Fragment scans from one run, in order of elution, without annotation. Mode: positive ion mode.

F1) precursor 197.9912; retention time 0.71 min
110.008:35 111.009:21 128.019:100 129.019:21 130.015:35 139.072:11 146.028:44 151.033:66 152.037:15 153.032:12 169.043:41 170.046:20 171.041:23 174.024:19

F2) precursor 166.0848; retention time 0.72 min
84.956:29 117.990:6 118.974:6 120.078:100 121.087:16 125.984:23 129.019:7 131.058:6 138.985:6 143.998:26 145.020:7 148.024:11 149.059:12 166.086:90

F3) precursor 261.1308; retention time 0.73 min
99.031:8 119.980:10 168.927:8 214.955:9 215.935:8 237.954:10 239.960:8 240.904:9 242.950:17 244.946:9 245.956:8 248.950:11 257.965:13 261.132:100

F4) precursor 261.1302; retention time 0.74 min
99.979:11 160.922:8 167.085:7 196.944:10 207.929:6 208.960:7 216.938:9 219.058:8 235.035:7 242.951:14 251.957:8 257.948:9 258.932:8 261.131:100

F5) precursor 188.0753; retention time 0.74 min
109.066:14 110.007:27 114.093:15 117.990:17 128.017:100 129.014:13 141.005:17 142.054:13 146.030:16 151.035:46 159.016:21 161.041:21 169.046:43 183.015:20

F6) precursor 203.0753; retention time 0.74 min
82.013:27 86.984:14 100.023:20 110.007:22 133.028:13 149.017:19 172.100:14 175.079:17 179.979:79 180.047:14 191.979:20 197.990:100 199.984:17 203.074:72

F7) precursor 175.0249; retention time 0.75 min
110.007:57 111.008:24 112.001:21 128.019:100 130.015:19 130.997:20 146.029:28 147.054:12 149.006:69 150.005:18 156.014:30 161.020:17 162.014:20 173.030:14

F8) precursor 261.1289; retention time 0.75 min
128.017:8 154.980:8 159.988:11 178.920:7 190.067:8 195.958:12 237.061:8 242.959:10 247.945:8 251.957:11 252.928:10 254.910:9 256.940:8 261.130:100

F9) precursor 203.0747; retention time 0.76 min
99.029:16 128.015:13 129.038:10 150.039:9 155.060:9 161.970:22 163.946:11 176.084:10 179.048:14 179.980:34 197.991:32 198.990:9 199.986:22 203.075:100

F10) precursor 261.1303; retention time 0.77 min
197.894:7 199.042:7 202.940:8 207.182:8 214.909:8 220.985:12 231.972:9 232.965:10 236.961:10 240.962:14 242.947:8 245.947:11 248.932:8 261.131:100

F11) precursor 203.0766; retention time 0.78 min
100.020:16 117.037:16 128.016:40 129.022:15 137.008:16 147.045:15 161.968:14 173.071:12 174.065:18 179.982:35 197.990:88 198.922:19 198.990:15 203.078:100

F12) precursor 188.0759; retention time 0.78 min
110.009:30 128.017:100 129.019:18 137.009:18 141.006:26 145.927:25 146.030:50 151.036:33 153.021:13 163.009:15 165.008:24 174.804:12 183.017:14 185.983:12

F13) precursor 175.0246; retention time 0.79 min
82.013:13 110.007:56 122.990:13 128.017:100 130.014:12 146.026:29 147.023:14 149.008:33 150.008:21 156.015:14 157.011:18 158.013:14 172.025:23 175.024:21

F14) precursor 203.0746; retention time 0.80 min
82.011:24 128.013:26 132.100:17 144.029:15 174.029:19 176.064:17 178.933:15 179.974:26 193.091:15 197.946:14 197.992:45 200.028:21 200.981:25 203.075:100

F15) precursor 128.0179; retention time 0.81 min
81.030:4 82.011:5 86.993:15 96.985:4 100.030:5 105.001:6 106.005:2 106.965:2 109.036:4 109.977:3 110.007:51 114.043:4 118.051:3 128.018:100

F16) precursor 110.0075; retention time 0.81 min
82.013:51 86.990:31 96.986:25 97.893:3 100.021:31 100.046:4 100.071:5 105.003:28 110.007:100

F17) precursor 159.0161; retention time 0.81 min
99.980:100 102.020:17 112.005:44 117.990:75 119.984:12 130.015:96 133.001:16 134.984:22 135.997:76 136.989:12 141.004:40 151.051:16 151.973:19 159.015:76

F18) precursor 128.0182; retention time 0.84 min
82.013:4 86.991:7 96.987:4 98.975:2 100.023:2 105.001:4 109.025:5 109.045:3 110.007:54 112.008:2 114.997:2 118.052:6 123.013:2 128.018:100

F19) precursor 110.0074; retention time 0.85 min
82.012:49 86.991:30 88.000:5 96.986:11 100.023:54 101.031:6 105.003:21 108.016:5 110.007:100

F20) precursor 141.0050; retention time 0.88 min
80.057:9 86.990:15 96.037:16 99.946:10 99.979:88 110.010:11 117.989:100 118.031:11 118.991:18 129.016:10 130.967:13 131.055:33 131.972:12 135.998:62

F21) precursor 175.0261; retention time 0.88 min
86.993:31 110.008:77 111.011:18 128.018:100 129.016:14 132.994:18 139.999:12 142.038:13 146.028:47 149.006:41 153.019:18 156.017:22 158.017:13 161.009:25

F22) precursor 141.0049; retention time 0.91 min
79.020:10 99.006:8 99.978:51 100.979:14 101.975:8 117.989:100 118.991:28 121.066:15 122.003:9 128.016:7 131.055:18 135.999:47 137.997:7 138.056:8

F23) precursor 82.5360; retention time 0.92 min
79.022:13 80.034:100

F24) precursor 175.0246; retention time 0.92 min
86.988:13 105.006:15 110.008:34 112.008:23 128.017:100 134.967:14 136.995:12 146.030:39 149.013:16 150.009:15 152.011:15 162.015:17 163.053:18 173.026:18

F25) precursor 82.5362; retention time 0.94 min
80.033:100 80.538:38 82.535:53

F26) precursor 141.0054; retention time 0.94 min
85.023:11 99.980:39 101.005:10 101.977:21 103.052:12 112.981:11 117.989:100 122.051:33 123.016:14 130.993:28 131.055:14 136.001:61 137.004:12 137.996:19

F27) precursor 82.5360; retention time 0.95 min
79.536:13 80.034:60 82.536:100

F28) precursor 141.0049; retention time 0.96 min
82.013:13 99.976:48 100.980:13 110.063:9 117.989:100 120.052:10 127.982:8 129.015:8 131.059:9 136.000:93 137.010:8 137.998:11 138.042:10 141.008:10

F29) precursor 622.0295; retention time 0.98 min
331.955:7 393.973:7 413.978:11 441.799:6 464.879:7 477.992:7 512.067:6 525.397:6 539.998:11 545.936:5 559.180:6 607.791:5 620.229:5 622.027:100

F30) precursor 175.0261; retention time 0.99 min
110.010:26 112.977:9 128.018:100 129.018:11 133.026:9 142.036:10 146.028:22 149.009:25 153.015:15 156.014:14 158.011:19 159.042:9 163.019:9 172.084:9

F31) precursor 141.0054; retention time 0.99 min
99.979:100 100.997:16 110.006:15 117.989:79 118.990:22 119.981:23 122.050:17 123.041:19 127.984:18 135.046:22 136.000:81 137.008:31 137.998:25 141.007:37

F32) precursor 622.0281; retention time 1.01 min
125.989:4 182.967:4 297.821:4 318.084:3 417.306:4 419.779:4 428.851:4 456.398:5 478.017:6 513.676:4 540.003:11 542.708:5 604.801:4 622.028:100

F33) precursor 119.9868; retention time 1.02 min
78.985:18 83.013:12 103.052:16 109.057:77 118.032:19 119.990:100

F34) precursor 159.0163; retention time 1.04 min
79.020:17 84.958:10 99.984:22 102.020:9 112.009:14 117.988:40 130.015:20 133.007:9 136.000:19 141.010:29 143.002:13 148.026:15 151.004:9 159.016:100

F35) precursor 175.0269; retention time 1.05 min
107.000:12 110.010:21 111.008:13 112.010:18 128.018:100 133.925:11 140.007:10 146.026:30 147.045:15 149.006:45 151.936:12 160.077:14 172.038:15 175.026:34

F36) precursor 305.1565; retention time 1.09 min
192.894:18 195.946:20 227.174:100 230.940:15 265.968:34 280.939:14 283.851:28 286.894:17 287.042:16 295.984:17 301.099:17 303.064:15 303.136:14 305.156:67

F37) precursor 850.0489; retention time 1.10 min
267.126:7 299.916:8 319.938:17 347.990:8 552.035:8 561.963:8 563.966:8 586.627:8 586.669:8 695.977:8 802.759:8 807.996:100 809.001:25 850.054:34

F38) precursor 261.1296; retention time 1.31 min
160.945:4 197.019:5 227.012:5 227.127:4 232.979:4 237.006:5 239.037:5 243.073:4 243.923:4 244.950:4 254.134:4 257.914:4 257.959:10 261.129:100

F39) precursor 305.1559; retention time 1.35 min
124.070:15 147.056:11 166.086:13 175.029:13 192.071:14 227.177:100 240.914:12 242.952:13 257.118:27 262.961:16 270.895:19 300.994:12 303.135:13 305.160:68

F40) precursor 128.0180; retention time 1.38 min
82.013:10 83.015:3 85.074:3 86.007:4 86.991:3 87.992:3 96.987:8 100.044:4 109.026:11 110.008:48 111.009:3 111.998:3 128.017:100

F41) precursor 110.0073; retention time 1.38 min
82.014:33 86.992:24 96.987:8 100.018:27 101.025:13 105.001:39 107.036:25 110.008:100

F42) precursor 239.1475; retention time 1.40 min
89.057:37 133.083:43 134.089:11 140.083:11 153.099:11 177.006:13 177.118:9 186.831:11 193.119:13 203.015:14 217.028:21 230.051:13 235.043:14 239.148:100

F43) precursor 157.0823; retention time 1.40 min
79.018:13 84.012:13 110.001:25 111.011:17 128.018:56 129.021:33 130.019:24 133.966:25 136.003:22 136.050:11 141.007:15 146.032:15 147.028:12 157.082:100

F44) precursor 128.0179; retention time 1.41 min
82.013:7 83.033:5 84.949:9 86.992:12 87.991:9 100.020:6 105.004:8 109.026:44 110.008:100 117.058:12 128.018:95

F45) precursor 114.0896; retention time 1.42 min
86.995:5 96.079:6 102.031:8 104.999:6 114.090:100

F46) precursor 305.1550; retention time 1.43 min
211.038:8 220.065:7 221.061:8 227.180:30 243.107:7 250.066:7 250.933:7 264.077:9 265.970:8 271.142:7 274.958:9 276.925:8 287.014:7 305.158:100

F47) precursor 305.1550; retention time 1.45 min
80.953:10 100.108:12 173.072:9 187.030:12 195.032:11 209.957:9 226.937:9 227.174:50 258.904:11 260.031:9 299.036:9 303.083:9 303.113:12 305.155:100

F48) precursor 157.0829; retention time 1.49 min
79.019:15 82.012:9 104.029:12 115.943:11 117.990:14 128.018:34 128.948:8 129.022:22 133.042:11 141.007:13 146.025:20 149.007:10 154.062:11 157.084:100

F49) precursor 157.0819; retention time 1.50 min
79.020:14 82.010:13 100.071:13 106.989:17 110.007:18 110.093:10 114.985:9 117.985:11 124.031:12 125.001:24 128.015:17 134.973:12 145.057:13 157.084:100

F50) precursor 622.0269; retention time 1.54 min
161.066:5 255.063:4 269.935:6 362.656:5 391.976:7 410.041:4 476.071:4 486.951:4 497.054:4 540.005:15 541.020:5 569.733:8 597.853:5 622.029:100

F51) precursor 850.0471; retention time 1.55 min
140.009:9 228.920:10 254.976:9 317.934:9 606.694:11 675.388:10 724.885:8 746.853:8 774.934:10 807.942:15 807.999:100 808.982:8 809.027:12 850.037:21

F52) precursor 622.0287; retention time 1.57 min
180.975:6 208.964:5 213.057:6 233.076:7 291.105:10 331.955:6 346.199:6 393.972:5 477.989:17 480.089:6 565.134:5 583.930:5 585.215:5 622.028:100

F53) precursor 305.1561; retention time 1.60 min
100.110:17 189.126:14 191.079:17 194.074:12 227.177:65 228.177:19 245.120:14 260.022:12 261.077:12 281.116:12 283.065:13 285.069:12 290.094:12 305.156:100

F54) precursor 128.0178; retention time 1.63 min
81.030:7 81.069:8 109.028:25 110.005:27 122.046:10 123.014:13 128.017:100

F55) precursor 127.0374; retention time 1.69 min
81.064:5 84.960:13 109.023:15 110.008:16 116.967:5 127.037:100

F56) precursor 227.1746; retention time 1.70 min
83.083:3 96.079:1 100.111:26 101.117:2 114.090:1 167.055:1 174.046:1 175.976:1 209.166:12 210.170:2 227.176:100

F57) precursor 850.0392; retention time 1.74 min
127.030:11 161.050:11 257.110:11 274.923:10 396.933:11 431.939:16 563.957:12 621.265:11 662.109:10 807.910:10 808.001:100 809.023:21 810.058:14 850.045:12

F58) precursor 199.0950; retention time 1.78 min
83.090:4 103.051:3 111.077:17 126.036:4 139.075:67 140.078:4 153.088:4 158.039:3 171.070:4 177.023:7 181.034:4 181.085:3 197.065:4 199.095:100

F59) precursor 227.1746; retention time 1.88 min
100.110:39 101.117:4 139.085:2 209.164:13 210.167:2 227.176:100

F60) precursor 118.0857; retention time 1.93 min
99.976:15 100.074:10 118.084:100

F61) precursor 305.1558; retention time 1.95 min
86.096:10 100.110:10 105.032:8 169.071:17 209.161:19 227.176:18 227.201:10 239.050:15 259.092:12 266.094:11 266.987:16 281.050:11 283.061:11 305.156:100

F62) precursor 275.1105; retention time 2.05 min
121.018:6 142.086:7 171.080:7 188.093:7 206.927:9 212.132:10 215.115:8 216.103:6 226.118:7 238.096:6 257.052:6 259.105:11 267.115:7 275.107:100

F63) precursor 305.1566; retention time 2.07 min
145.104:11 177.086:10 192.135:9 195.076:11 215.100:11 227.173:46 228.169:10 248.949:7 254.044:8 287.160:10 303.082:7 303.138:9 303.199:16 305.158:100

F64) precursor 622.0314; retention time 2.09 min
145.083:4 269.940:4 373.101:4 393.974:4 411.994:4 420.897:4 428.085:4 455.988:4 475.991:6 477.994:4 508.825:4 540.009:11 596.918:4 622.026:100

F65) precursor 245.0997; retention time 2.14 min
85.028:11 127.080:9 132.108:9 136.920:8 150.034:8 161.124:7 181.050:8 185.072:6 187.095:8 217.049:8 227.182:9 228.191:6 234.036:9 245.100:100

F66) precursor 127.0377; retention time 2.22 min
81.070:6 84.959:71 109.029:38 110.009:6 118.030:5 127.038:100

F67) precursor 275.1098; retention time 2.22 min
83.076:5 129.101:3 149.055:3 184.072:3 198.959:5 215.095:6 217.099:9 238.993:6 240.100:5 246.065:6 248.982:5 254.953:4 259.115:16 275.111:100

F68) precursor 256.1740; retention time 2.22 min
89.059:15 121.027:12 133.083:18 139.079:5 166.056:9 177.109:13 189.040:13 220.063:10 238.969:8 239.148:100 240.044:5 240.150:22 250.935:7 256.174:8

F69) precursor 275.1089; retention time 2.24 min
86.078:4 193.065:3 199.108:4 201.022:4 201.071:4 207.033:4 217.101:5 217.943:3 230.912:5 232.106:3 234.958:5 256.979:4 257.132:7 275.109:100

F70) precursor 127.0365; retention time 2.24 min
84.958:30 85.062:7 86.992:5 109.025:18 110.004:10 127.038:100

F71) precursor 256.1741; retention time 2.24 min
89.057:10 121.065:14 133.086:27 163.042:12 171.032:9 195.120:8 214.007:7 227.167:8 234.870:8 234.940:9 237.043:7 239.148:100 241.144:5

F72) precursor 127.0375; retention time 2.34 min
102.970:17 109.027:7 110.006:6 111.014:8 115.040:7 120.982:5 127.037:100

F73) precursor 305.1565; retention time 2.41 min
100.110:5 154.093:3 155.022:3 171.071:3 199.093:2 209.166:6 227.176:39 228.180:10 232.104:3 247.038:2 247.174:3 265.102:3 303.142:6 305.157:100

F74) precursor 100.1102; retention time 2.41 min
83.075:7 100.110:100

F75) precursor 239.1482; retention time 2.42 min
89.058:42 133.085:48 134.090:2 151.096:6 177.111:16 195.119:6 221.140:2 239.149:100

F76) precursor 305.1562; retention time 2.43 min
100.119:3 140.017:3 158.053:3 161.098:3 196.145:3 209.161:4 227.176:44 228.177:16 229.073:2 270.995:3 278.945:3 285.132:3 303.146:3 305.157:100

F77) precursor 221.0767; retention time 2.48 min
133.106:10 135.076:7 145.048:6 157.042:5 157.121:8 185.111:9 193.093:4 198.083:5 198.959:10 199.068:8 214.944:7 215.021:5 215.784:5 221.077:100

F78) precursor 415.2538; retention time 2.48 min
89.057:27 133.084:83 172.096:23 177.111:25 199.091:60 216.130:18 239.148:15 262.168:13 272.096:13 306.159:13 371.225:25 383.130:13 413.752:14 415.254:100

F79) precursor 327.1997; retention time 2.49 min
86.093:9 89.058:13 115.073:7 133.084:45 203.103:6 218.108:6 221.134:7 227.107:6 228.071:6 230.148:7 239.149:8 273.064:8 314.158:10 327.202:100

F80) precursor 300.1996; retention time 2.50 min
89.058:15 133.085:24 154.084:9 155.085:6 161.027:5 172.097:5 225.151:9 233.068:6 255.158:6 260.010:6 276.015:5 280.169:5 283.175:100 286.141:7

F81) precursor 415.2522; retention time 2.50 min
89.061:25 133.086:76 139.074:15 177.110:57 185.118:15 197.129:15 199.086:32 216.125:20 220.054:15 221.077:28 221.137:27 373.966:16 383.721:15 415.254:100

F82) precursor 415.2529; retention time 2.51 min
89.058:42 133.086:43 141.053:12 177.116:23 199.096:15 216.121:16 221.137:10 273.058:11 300.140:15 307.009:11 353.220:12 371.231:12 377.099:11 415.256:100

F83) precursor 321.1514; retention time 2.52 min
89.059:6 158.066:8 161.094:8 171.056:8 186.111:11 230.146:6 262.118:6 303.142:38 303.190:7 304.197:7 314.685:5 319.135:81 319.170:12 321.150:100

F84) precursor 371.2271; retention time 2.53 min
89.059:38 177.112:46 177.133:10 199.096:12 215.060:10 295.694:12 307.001:18 324.022:12 341.161:12 345.203:11 357.088:12 362.080:11 369.300:11 371.228:100

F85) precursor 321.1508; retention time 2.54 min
137.076:4 149.060:4 149.078:5 164.053:5 187.120:4 275.051:5 296.114:4 303.070:4 303.142:31 304.149:8 305.152:5 319.135:69 319.182:8 321.148:100

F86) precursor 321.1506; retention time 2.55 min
120.080:4 122.060:4 154.086:7 155.070:5 156.976:4 160.987:5 203.078:5 217.023:5 297.183:4 303.142:28 304.147:8 316.858:7 319.136:96 321.152:100

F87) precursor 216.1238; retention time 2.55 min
109.085:11 111.062:9 111.078:9 133.062:12 135.075:14 139.074:19 140.087:9 142.047:9 151.079:11 171.044:10 199.095:100 200.105:25 201.103:11 216.126:13

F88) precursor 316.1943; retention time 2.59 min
87.045:46 133.072:17 154.088:26 175.091:32 191.098:18 245.144:22 251.139:18 261.129:26 263.144:100 297.148:35 298.139:28 298.202:21 307.186:18 314.144:19

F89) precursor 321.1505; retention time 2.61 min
133.086:3 157.051:3 188.064:3 193.051:3 221.049:3 235.811:3 255.093:4 262.123:3 303.141:60 304.146:5 305.144:3 314.158:4 319.135:29 321.151:100

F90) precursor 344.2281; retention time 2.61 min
89.059:16 133.083:14 173.094:7 196.089:7 197.123:14 216.112:7 257.064:10 273.173:9 279.138:8 282.116:8 310.165:7 327.204:100 328.205:39 342.203:8

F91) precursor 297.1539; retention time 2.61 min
87.039:18 133.084:31 149.131:11 182.080:12 197.135:13 203.123:12 207.116:11 221.136:22 245.165:17 254.163:14 255.231:14 263.147:14 283.174:100 295.168:15

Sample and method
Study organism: Sediment community
Instrument: maXis
Sample: extract: methanol; method: maXis; material: sediment extract
Study: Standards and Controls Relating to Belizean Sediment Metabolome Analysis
